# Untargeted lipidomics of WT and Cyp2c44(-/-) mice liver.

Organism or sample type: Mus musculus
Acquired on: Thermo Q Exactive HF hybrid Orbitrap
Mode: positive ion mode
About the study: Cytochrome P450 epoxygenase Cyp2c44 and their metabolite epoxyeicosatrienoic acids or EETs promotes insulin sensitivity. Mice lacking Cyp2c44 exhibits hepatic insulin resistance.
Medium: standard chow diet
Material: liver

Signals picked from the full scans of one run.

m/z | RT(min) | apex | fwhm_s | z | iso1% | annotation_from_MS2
275.200 | 4.02 | 2.3e7 | 5 | 1 | 20 | C18H27O2+
526.292 | 4.09 | 2.9e8 | 7 | 1 | 30 | LPE 22:6, C27H44NO7P [M+H]+
1051.579 | 4.09 | 1.3e7 | 5 | 1 | 63 |
494.323 | 4.12 | 6.0e7 | 6 | 1 | 26 |
544.339 | 4.16 | 3.9e8 | 7 | 1 | 32 | LPC 20:4, C28H50NO7P [M+H]+
568.339 | 4.17 | 2.8e8 | 7 | 1 | 33 |
520.339 | 4.25 | 5.8e8 | 6 | 1 | 29 |
1039.673 | 4.25 | 2.0e7 | 6 | 1 | 57 |
542.320 | 4.25 | 1.2e7 | 8 | 1 | 26 |
526.291 | 4.30 | 1.5e8 | 7 | 1 | 30 |
502.292 | 4.30 | 1.1e8 | 7 | 1 | 28 |
570.355 | 4.38 | 2.5e7 | 6 | 1 | 34 | LPC 22:5, C30H52NO7P [M+H]+
544.339 | 4.39 | 1.6e8 | 6 | 1 | 31 |
478.292 | 4.39 | 5.3e7 | 7 | 1 | 24 |
339.289 | 4.43 | 1.8e7 | 7 | 1 | 22 |
356.316 | 4.43 | 1.6e7 | 7 | 1 | 22 | C21H42NO3+
502.292 | 4.50 | 7.4e7 | 7 | 1 | 29 |
528.307 | 4.50 | 1.2e7 | 6 | 1 | 31 | LPE 22:5, C27H46NO7P [M+H]+
520.339 | 4.52 | 3.7e8 | 5 | 1 | 29 |
390.336 | 4.54 | 1.5e7 | 5 | 1 | 25 |
482.324 | 4.58 | 3.0e7 | 6 | 1 | 26 |
300.290 | 4.59 | 4.0e7 | 9 | 1 | 20 |
478.292 | 4.65 | 4.5e7 | 5 | 1 | 26 |
366.337 | 4.67 | 8.8e7 | 6 | 1 | 25 |
403.232 | 4.69 | 1.4e7 | 4 | 1 | 21 |
546.355 | 4.71 | 8.6e7 | 6 | 1 | 32 |
504.308 | 4.85 | 1.0e7 | 6 | 1 | 29 | LPE 20:3, C25H46NO7P [M+H]+
414.358 | 4.93 | 9.9e6 | 11 | 1 | 27 | C24H48NO4+
546.355 | 4.95 | 3.2e7 | 5 | 1 | 31 | LPC 20:3, C28H52NO7P [M+H]+
496.339 | 4.99 | 3.3e8 | 6 | 1 | 27 | C24H51NO7P+
302.305 | 5.02 | 1.0e7 | 9 | 1 | 20 |
400.342 | 5.06 | 1.1e7 | 6 | 1 | 26 | CAR 16:0, C23H45NO4 [M+H]+
309.243 | 5.08 | 1.1e7 | 5 | 1 | 22 | C19H33O3+
454.292 | 5.13 | 3.6e7 | 5 | 1 | 24 | LPE 16:0, C21H44NO7P [M+H]+
311.294 | 5.17 | 5.1e7 | 4 | 1 | 22 |
328.321 | 5.17 | 3.2e7 | 4 | 1 | 22 | C20H42NO2+
529.398 | 5.17 | 1.6e7 | 4 | 1 | 33 |
522.354 | 5.21 | 2.9e8 | 5 | 1 | 29 | C26H53NO7P+
1017.688 | 5.22 | 2.0e7 | 4 | 1 | 62 |
496.338 | 5.25 | 2.6e9 | 6 | 1 | 27 |
991.672 | 5.25 | 2.9e8 | 4 | 1 | 53 | C48H101N2O14P2+
496.371 | 5.28 | 3.0e7 | 6 | 1 | 31 |
303.231 | 5.28 | 1.5e7 | 5 | 1 | 19 |
496.394 | 5.28 | 1.1e7 | 6 | 1 | 26 |
342.336 | 5.29 | 3.7e7 | 5 | 1 | 24 |
518.320 | 5.31 | 2.2e7 | 5 | 1 | 27 | LPC 16:0, C24H50NO7P [M+Na]+
580.360 | 5.33 | 1.1e8 | 6 | 1 | 32 |
480.308 | 5.35 | 2.3e7 | 5 | 1 | 26 | LPE 18:1, C23H46NO7P [M+H]+
502.315 | 5.36 | 4.1e7 | 4 | 1 | 32 | C29H44NO6+
668.414 | 5.36 | 2.2e7 | 6 | 1 | 35 |
682.430 | 5.36 | 1.1e7 | 5 | 1 | 37 |
454.292 | 5.39 | 6.2e8 | 6 | 1 | 24 |
907.580 | 5.39 | 4.5e7 | 4 | 1 | 47 | C42H89N2O14P2+
847.483 | 5.39 | 3.1e7 | 5 | 1 | 50 |
529.398 | 5.41 | 1.7e8 | 5 | 1 | 28 |
528.392 | 5.41 | 1.2e7 | 4 | - | - |
522.354 | 5.43 | 6.5e8 | 5 | 1 | 29 |
368.352 | 5.43 | 8.4e7 | 5 | 1 | 25 |
594.376 | 5.43 | 4.0e7 | 7 | 1 | 34 |
975.641 | 5.43 | 1.7e7 | 5 | 1 | 56 |
548.370 | 5.43 | 1.5e7 | 5 | 1 | 31 |
1043.704 | 5.45 | 1.8e7 | 4 | 1 | 56 | C52H105N2O14P2+
538.313 | 5.47 | 2.3e7 | 7 | 1 | 28 | C25H49NO9P+
606.376 | 5.48 | 1.4e7 | 6 | 1 | 33 |
398.363 | 5.50 | 2.0e7 | 5 | 1 | 26 | C24H48NO3+
381.336 | 5.50 | 1.5e7 | 5 | 1 | 25 |
487.351 | 5.53 | 1.3e7 | 5 | 1 | 27 |
708.446 | 5.55 | 1.3e7 | 6 | 1 | 39 |
480.308 | 5.57 | 3.5e8 | 5 | 1 | 26 |
959.610 | 5.57 | 1.7e7 | 4 | 1 | 52 |
259.206 | 5.62 | 2.2e7 | 6 | 1 | 19 | C18H27O+
622.373 | 5.62 | 1.0e7 | 10 | 1 | 32 |
548.371 | 5.64 | 2.8e7 | 5 | 1 | 32 |
510.355 | 5.68 | 7.3e7 | 5 | 1 | 28 |
654.333 | 5.70 | 3.4e7 | 5 | 1 | 38 |
646.409 | 5.71 | 1.7e7 | 5 | 1 | 36 |
532.337 | 5.73 | 2.3e7 | 5 | 1 | 27 |
668.391 | 5.73 | 1.1e7 | 4 | 1 | 36 |
504.342 | 5.74 | 1.1e8 | 4 | 1 | 27 |
482.361 | 5.74 | 9.2e7 | 4 | 1 | 26 | C24H53NO6P+
658.411 | 5.76 | 1.1e7 | 5 | 1 | 37 |
510.355 | 5.82 | 2.6e8 | 4 | 1 | 28 |
601.335 | 5.82 | 2.4e7 | 5 | 1 | 31 |
583.324 | 5.82 | 1.1e7 | 5 | 1 | 32 |
618.362 | 5.82 | 1.0e7 | 5 | 1 | 29 |
526.314 | 5.86 | 1.9e7 | 5 | 1 | 26 |
508.376 | 5.88 | 4.0e7 | 5 | 1 | 30 |
660.425 | 5.88 | 1.8e7 | 5 | 1 | 36 |
530.358 | 5.89 | 2.7e7 | 4 | 1 | 30 |
532.337 | 5.89 | 1.6e7 | 4 | 1 | 27 |
456.405 | 5.91 | 1.2e7 | 6 | 1 | 31 | C27H54NO4+
468.308 | 5.96 | 3.1e7 | 5 | 1 | 25 | LPE 17:0, C22H46NO7P [M+H]+
672.425 | 5.96 | 1.1e7 | 5 | 1 | 41 | C35H63NO9P+
391.203 | 5.97 | 1.0e7 | 10 | 1 | 26 | Isodecyl diphenyl phosphate, C22H31O4P [M+H]+
620.410 | 6.01 | 5.0e8 | 4 | 1 | 39 |
642.392 | 6.01 | 5.6e7 | 4 | 1 | 40 |
650.440 | 6.05 | 1.7e7 | 9 | - | - |
428.373 | 6.08 | 3.7e7 | 5 | 1 | 27 |
546.352 | 6.11 | 3.2e8 | 4 | 1 | 29 | C26H54NNaO7P+
646.426 | 6.11 | 5.9e7 | 3 | 1 | 40 |
562.327 | 6.11 | 3.3e7 | 4 | 1 | 30 |
686.440 | 6.11 | 3.1e7 | 4 | 1 | 43 |
1047.736 | 6.11 | 1.9e7 | 3 | 1 | 56 | C52H109N2O14P2+
874.595 | 6.11 | 1.1e7 | 4 | 1 | 58 |
524.370 | 6.12 | 1.1e9 | 4 | 1 | 30 | LPC 18:0, C26H54NO7P [M+H]+
462.370 | 6.12 | 9.9e6 | 4 | 1 | 37 |
269.226 | 6.14 | 3.8e7 | 6 | 1 | 23 |
353.341 | 6.14 | 2.6e7 | 4 | 1 | 28 | C23H45O2+
673.437 | 6.14 | 1.5e7 | 3 | 1 | 46 |
870.551 | 6.14 | 1.2e7 | 5 | 1 | 47 |
430.389 | 6.14 | 1.1e7 | 4 | 1 | 27 |
370.368 | 6.15 | 1.3e8 | 4 | 1 | 25 |
396.383 | 6.20 | 1.6e7 | 5 | 1 | 28 | C25H50NO2+
642.392 | 6.21 | 3.7e7 | 4 | 1 | 37 |
482.324 | 6.24 | 5.7e7 | 4 | 1 | 26 |
680.487 | 6.24 | 1.3e7 | 4 | 1 | 40 |
608.392 | 6.26 | 4.3e7 | 5 | 1 | 33 |
524.370 | 6.31 | 2.4e9 | 6 | 1 | 29 |
1047.735 | 6.31 | 1.9e8 | 6 | 1 | 59 | C52H109N2O14P2+
546.352 | 6.34 | 5.1e8 | 5 | 1 | 29 |
562.326 | 6.34 | 7.5e7 | 4 | 1 | 29 |
550.385 | 6.36 | 7.1e7 | 5 | 1 | 32 |
622.408 | 6.36 | 3.4e7 | 6 | 1 | 34 | C31H61NO9P [M]+
572.368 | 6.36 | 3.1e7 | 4 | 1 | 32 | C28H56NO7P [M+Na]+
644.390 | 6.36 | 1.3e7 | 5 | 1 | 32 |
566.345 | 6.39 | 1.2e7 | 4 | 1 | 31 | C27H53NO9P+
634.426 | 6.42 | 9.9e6 | 4 | 1 | 40 |
482.323 | 6.43 | 6.7e8 | 7 | 1 | 26 |
963.642 | 6.43 | 5.7e7 | 5 | 1 | 53 | C46H97N2O14P2+
476.292 | 6.48 | 3.2e7 | 4 | 1 | 31 |
459.265 | 6.48 | 2.7e7 | 4 | 1 | 29 |
504.305 | 6.48 | 1.9e7 | 5 | 1 | 26 |
852.540 | 6.48 | 1.6e7 | 9 | 1 | 46 |
650.404 | 6.48 | 1.6e7 | 5 | 1 | 37 |
678.471 | 6.48 | 1.1e7 | 5 | 1 | 37 | C35H69NO9P+
774.493 | 6.48 | 9.9e6 | 5 | 1 | 47 |
508.339 | 6.49 | 3.4e7 | 4 | 1 | 28 |
726.471 | 6.49 | 2.3e7 | 4 | 1 | 44 |
636.424 | 6.49 | 2.2e7 | 4 | 1 | 36 | C32H63NO9P+
580.361 | 6.49 | 2.1e7 | 4 | 1 | 36 | C28H55NO9P+
550.386 | 6.49 | 2.0e7 | 4 | 1 | 32 | LPC 20:1, C28H56NO7P [M+H]+
814.561 | 6.49 | 1.5e7 | 5 | 1 | 52 |
870.551 | 6.49 | 1.4e7 | 9 | 1 | 55 |
878.543 | 6.49 | 1.2e7 | 9 | 1 | 50 |
353.266 | 6.50 | 5.7e7 | 4 | 1 | 21 |
674.440 | 6.50 | 2.9e7 | 4 | 1 | 39 |
664.420 | 6.50 | 2.8e7 | 4 | 1 | 39 |
788.545 | 6.50 | 2.1e7 | 4 | 1 | 52 |
608.392 | 6.50 | 1.7e7 | 5 | 1 | 36 |
694.430 | 6.50 | 1.4e7 | 4 | 1 | 39 |
856.571 | 6.50 | 1.4e7 | 4 | 1 | 43 |
269.226 | 6.50 | 1.3e7 | 4 | 1 | 21 |
348.311 | 6.50 | 1.1e7 | 3 | - | - |
688.455 | 6.50 | 1.1e7 | 4 | 1 | 41 |
846.551 | 6.50 | 1.1e7 | 8 | 1 | 49 |
566.345 | 6.50 | 1.0e7 | 4 | 1 | 32 | C27H53NO9P+
650.440 | 6.51 | 4.2e7 | 3 | 1 | 36 |
854.556 | 6.51 | 2.5e7 | 11 | 1 | 48 |
804.540 | 6.51 | 1.8e7 | 4 | 1 | 45 |
686.440 | 6.51 | 1.8e7 | 3 | 1 | 41 |
704.487 | 6.51 | 1.6e7 | 4 | 1 | 42 |
812.508 | 6.51 | 1.6e7 | 3 | 1 | 49 |
828.540 | 6.51 | 1.4e7 | 5 | 1 | 40 |
902.540 | 6.51 | 1.0e7 | 5 | 1 | 50 |
830.556 | 6.52 | 4.5e7 | 5 | 1 | 48 |
538.387 | 6.52 | 3.2e7 | 8 | 1 | 29 | LPC 19:0, C27H56NO7P [M+H]+
560.369 | 6.55 | 1.2e7 | 3 | 1 | 31 |
461.288 | 6.55 | 1.2e7 | 4 | 1 | 28 |
828.541 | 6.65 | 1.6e7 | 6 | 1 | 50 |
490.308 | 6.65 | 1.2e7 | 4 | 1 | 30 |
498.451 | 6.65 | 1.1e7 | 12 | - | - | C30H60NO4+
473.282 | 6.65 | 9.9e6 | 4 | 1 | 28 |
510.392 | 6.69 | 2.8e7 | 5 | 1 | 29 | LPC O-18:0, C26H56NO6P [M+H]+
538.386 | 6.71 | 1.5e8 | 4 | 1 | 30 | LPC 19:0, C27H56NO7P [M+H]+
804.541 | 6.71 | 6.1e7 | 4 | 1 | 46 |
560.369 | 6.71 | 4.3e7 | 4 | 1 | 30 |
826.523 | 6.71 | 1.5e7 | 5 | 1 | 49 |
830.556 | 6.74 | 5.4e7 | 5 | 1 | 49 |
852.539 | 6.74 | 1.5e7 | 4 | 1 | 49 |
648.442 | 6.76 | 4.1e7 | 5 | 1 | 42 |
384.311 | 6.78 | 2.9e7 | 5 | 1 | 25 | C22H42NO4+
393.373 | 6.79 | 1.2e7 | 6 | 1 | 29 | C26H49O2+
456.404 | 6.82 | 3.1e7 | 5 | 1 | 30 | CAR 20:0, C27H53NO4 [M+H]+
496.339 | 6.82 | 1.8e7 | 5 | 1 | 27 | C24H51NO7P+
482.420 | 6.82 | 9.8e6 | 5 | 1 | 30 | CAR 22:1, C29H55NO4 [M+H]+
398.399 | 6.84 | 1.8e7 | 5 | 1 | 28 | C25H52NO2+
788.509 | 6.86 | 2.6e7 | 5 | 1 | 46 |
412.415 | 6.87 | 5.8e7 | 5 | 1 | 28 | C26H54NO2+
395.388 | 6.87 | 3.0e7 | 5 | 1 | 28 |
806.556 | 6.92 | 1.1e7 | 8 | 1 | 50 | C42H81NO11P+
648.442 | 6.94 | 1.5e7 | 5 | 1 | 43 |
284.295 | 6.95 | 1.2e7 | 4 | 1 | 18 |
426.357 | 6.97 | 1.2e8 | 5 | 1 | 28 | C25H48NO4+
391.320 | 6.97 | 3.4e7 | 4 | 1 | 27 | C25H43O3+
409.331 | 6.97 | 2.1e7 | 4 | 1 | 26 | C25H45O4+
482.456 | 6.97 | 1.6e7 | 4 | 1 | 32 | C30H60NO3+
269.226 | 6.98 | 2.4e7 | 6 | 1 | 21 |
470.420 | 6.98 | 1.5e7 | 5 | 1 | 33 | CAR 21:0, C28H55NO4 [M+H]+
442.352 | 7.00 | 5.8e7 | 4 | 1 | 28 | C25H48NO5+
431.313 | 7.00 | 4.0e7 | 3 | 1 | 28 |
